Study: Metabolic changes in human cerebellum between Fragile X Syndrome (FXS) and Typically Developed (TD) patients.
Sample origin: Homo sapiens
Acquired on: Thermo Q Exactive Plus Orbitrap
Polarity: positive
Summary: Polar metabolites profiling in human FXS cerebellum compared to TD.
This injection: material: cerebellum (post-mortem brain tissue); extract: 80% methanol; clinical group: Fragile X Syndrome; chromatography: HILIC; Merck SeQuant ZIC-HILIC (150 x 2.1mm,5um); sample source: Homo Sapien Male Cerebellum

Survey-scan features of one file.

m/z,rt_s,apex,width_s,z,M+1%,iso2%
126.128,5,1.5e5,19,-,-,-
184.170,8,2.4e4,13,-,-,-
139.087,9,2.3e4,9,-,-,-
212.087,11,5.2e4,16,-,-,-
157.984,11,2.3e4,13,-,-,-
200.165,11,2.0e4,69,-,-,-
209.069,12,2.2e4,16,-,-,-
235.913,13,2.8e4,15,-,-,-
350.326,13,1.7e4,16,-,-,-
610.576,15,2.4e4,20,-,-,-
229.170,16,2.5e4,9,-,-,-
86.084,16,2.4e4,9,-,-,-
164.107,16,2.1e4,19,-,-,-
131.082,16,1.6e4,13,-,-,-
87.056,16,1.5e4,10,-,-,-
122.072,18,3.0e4,12,-,-,-
107.061,18,1.8e4,10,-,-,-
198.128,19,2.2e4,38,-,-,-
866.814,19,2.1e4,12,-,-,-
194.154,19,2.0e4,12,-,-,-
382.041,21,4.2e4,25,-,-,-
272.138,21,2.5e4,40,-,-,-
195.088,21,2.2e4,28,-,-,-
522.597,21,2.1e4,59,-,-,-
128.071,21,2.1e4,26,-,-,-
294.227,21,1.9e4,20,-,-,-
242.175,21,1.8e4,10,-,-,-
180.138,21,1.6e4,19,-,-,-
82.066,22,2.7e4,18,-,-,-
97.040,22,2.7e4,15,-,-,-
369.384,22,2.0e4,7,-,-,-
297.242,22,1.9e4,7,-,-,-
201.160,22,1.9e4,19,-,-,-
151.087,22,1.6e4,12,-,-,-
114.055,22,1.5e4,7,-,-,-
669.621,24,2.3e4,22,-,-,-
130.154,25,4.3e4,19,-,-,-
133.101,27,2.2e4,32,-,-,-
156.077,27,2.1e4,15,-,-,-
216.123,27,1.8e4,25,-,-,-
187.144,28,1.9e4,13,-,-,-
129.066,28,1.9e4,13,-,-,-
256.263,28,1.8e4,10,-,-,-
166.159,28,1.7e4,12,-,-,-
164.136,30,2.7e4,10,-,-,-
825.772,30,2.7e4,119,-,-,-
230.175,30,2.4e4,50,-,-,-
200.128,30,2.4e4,45,-,-,-
219.186,30,2.2e4,9,-,-,-
160.116,30,2.1e4,16,-,-,-
153.102,30,2.1e4,9,-,-,-
152.071,30,2.0e4,15,-,-,-
140.082,30,2.0e4,23,-,-,-
165.102,30,2.0e4,22,-,-,-
392.287,31,2.4e4,9,-,-,-
532.409,31,2.0e4,35,-,-,-
160.133,31,2.0e4,15,-,-,-
149.060,31,1.9e4,23,-,-,-
122.071,33,3.1e4,98,-,-,-
198.185,33,2.5e4,19,-,-,-
156.102,33,2.5e4,51,-,-,-
610.184,33,1.8e4,6,-,-,-
151.087,34,2.7e4,16,-,-,-
198.149,34,1.8e4,16,-,-,-
186.008,34,1.6e4,10,-,-,-
112.018,35,3.1e4,22,-,-,-
240.142,35,2.8e4,60,-,-,-
225.123,35,2.2e4,31,-,-,-
168.123,35,1.9e4,18,-,-,-
130.163,37,3.4e4,31,-,-,-
822.753,37,2.1e4,20,-,-,-
936.894,37,2.0e4,15,-,-,-
216.158,37,2.0e4,13,-,-,-
154.098,37,1.8e4,6,-,-,-
131.156,38,2.9e4,28,-,-,-
131.165,38,2.7e4,25,-,-,-
134.081,38,2.6e4,13,-,-,-
214.180,38,2.6e4,79,-,-,-
350.326,38,1.7e4,9,-,-,-
836.768,38,1.5e4,15,-,-,-
130.154,40,6.3e4,26,-,-,-
212.087,40,5.9e4,13,-,-,-
139.087,40,2.3e4,38,-,-,-
171.142,40,2.1e4,10,-,-,-
127.073,40,2.0e4,10,-,-,-
130.155,41,5.6e4,32,-,-,-
130.166,41,2.8e4,16,-,-,-
193.122,41,2.1e4,16,-,-,-
372.256,41,2.1e4,15,-,-,-
194.154,41,1.8e4,19,-,-,-
131.997,43,2.3e4,38,-,-,-
132.166,44,3.1e4,42,-,-,-
242.175,44,2.5e4,16,-,-,-
144.102,44,2.5e4,13,-,-,-
167.107,44,2.1e4,21,-,-,-
437.345,44,2.0e4,22,-,-,-
610.576,44,1.9e4,28,-,-,-
130.164,46,5.2e4,29,-,-,-
881.834,46,2.9e4,53,-,-,-
162.907,46,2.7e4,70,-,-,-
